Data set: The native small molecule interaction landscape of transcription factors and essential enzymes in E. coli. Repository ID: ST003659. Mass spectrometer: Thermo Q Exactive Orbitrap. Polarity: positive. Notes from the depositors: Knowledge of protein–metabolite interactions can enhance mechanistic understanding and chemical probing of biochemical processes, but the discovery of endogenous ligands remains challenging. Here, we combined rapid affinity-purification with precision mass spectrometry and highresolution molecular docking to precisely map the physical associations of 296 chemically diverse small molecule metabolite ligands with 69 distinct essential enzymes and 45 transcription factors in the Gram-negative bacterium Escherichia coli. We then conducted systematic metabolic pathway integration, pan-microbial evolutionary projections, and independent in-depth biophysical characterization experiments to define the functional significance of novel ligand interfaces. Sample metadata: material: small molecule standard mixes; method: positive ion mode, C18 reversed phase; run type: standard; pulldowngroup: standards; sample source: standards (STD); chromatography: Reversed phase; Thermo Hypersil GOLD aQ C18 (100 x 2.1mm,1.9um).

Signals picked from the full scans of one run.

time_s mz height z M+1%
205 249.069 2.3e4 - -
206 465.118 3.7e5 1 26
206 505.110 2.5e5 1 29
206 294.089 2.2e5 - -
206 163.075 1.4e5 - -
206 238.062 1.4e5 - -
206 682.978 1.3e5 - -
206 453.118 1.2e5 - -
206 535.052 1.2e5 1 32
206 284.961 8.8e4 - -
206 615.062 8.7e4 - -
206 296.086 6.3e4 - -
206 578.050 6.0e4 - -
206 310.914 6.0e4 - -
206 567.080 5.8e4 - -
206 435.107 4.1e4 - -
206 307.117 4.1e4 - -
207 628.110 8.5e4 - -
207 183.101 4.7e4 - -
208 244.110 1.2e5 - -
208 505.222 9.1e4 - -
208 335.022 7.5e4 - -
208 227.127 4.4e4 - -
208 167.143 2.2e4 - -
208 207.080 3.9e5 - -
208 407.196 3.3e5 1 26
208 359.184 2.4e5 - -
208 461.250 1.9e5 - -
208 191.085 1.5e5 - -
208 166.077 1.0e5 - -
208 233.096 8.6e4 - -
208 271.096 6.1e4 - -
208 423.225 6.1e4 - -
208 189.069 5.3e4 - -
208 256.263 4.3e4 - -
209 178.077 4.2e5 - -
209 173.961 3.5e5 - -
209 179.085 3.0e5 1 15
209 195.080 2.4e5 - -
209 278.153 2.4e5 - -
209 205.741 2.3e5 - -
209 296.164 2.0e5 - -
209 167.085 2.0e5 - -
209 192.093 1.6e5 - -
209 219.080 9.6e4 - -
209 215.085 9.0e4 - -
209 152.062 8.2e4 - -
209 279.162 6.7e4 - -
209 193.101 5.9e4 - -
209 186.127 4.7e4 - -
209 157.065 3.8e4 - -
209 155.070 2.3e4 - -
210 202.077 2.8e5 - -
210 209.153 1.1e5 - -
210 451.913 1.1e5 - -
210 392.185 1.0e5 - -
210 281.046 8.8e4 - -
210 279.158 8.4e4 - -
210 268.860 8.1e4 - -
210 237.148 7.7e4 - -
210 225.131 5.1e4 - -
210 192.089 4.5e4 - -
210 221.047 3.5e4 - -
211 420.150 1.1e5 - -
211 208.084 6.2e4 - -
211 210.099 4.5e4 - -
211 225.111 4.2e4 - -
212 447.249 4.1e5 1 33
212 230.597 3.6e5 - -
212 295.079 2.9e5 2 28
212 307.678 2.8e5 - -
212 280.296 2.4e5 - -
212 151.086 2.4e5 - -
212 481.172 2.4e5 - -
212 177.054 2.3e5 - -
212 494.900 2.2e5 - -
212 237.605 2.2e5 - -
212 357.005 2.1e5 - -
212 520.946 1.8e5 - -
212 160.928 1.8e5 - -
212 417.024 1.4e5 - -
212 483.170 1.0e5 - -
212 404.136 9.9e4 - -
212 478.887 9.6e4 - -
212 418.154 9.2e4 - -
212 305.577 8.4e4 - -
212 587.125 7.1e4 - -
212 298.630 6.6e4 - -
212 276.128 6.2e4 - -
213 374.970 4.3e5 - -
213 737.125 4.2e5 - -
213 379.001 3.6e5 - -
213 659.083 3.5e5 - -
213 193.985 3.5e5 - -
213 435.019 3.5e5 - -
213 321.108 3.4e5 - -
213 360.991 3.3e5 - -
213 379.988 3.1e5 - -
213 410.970 3.0e5 - -
213 476.890 3.0e5 - -
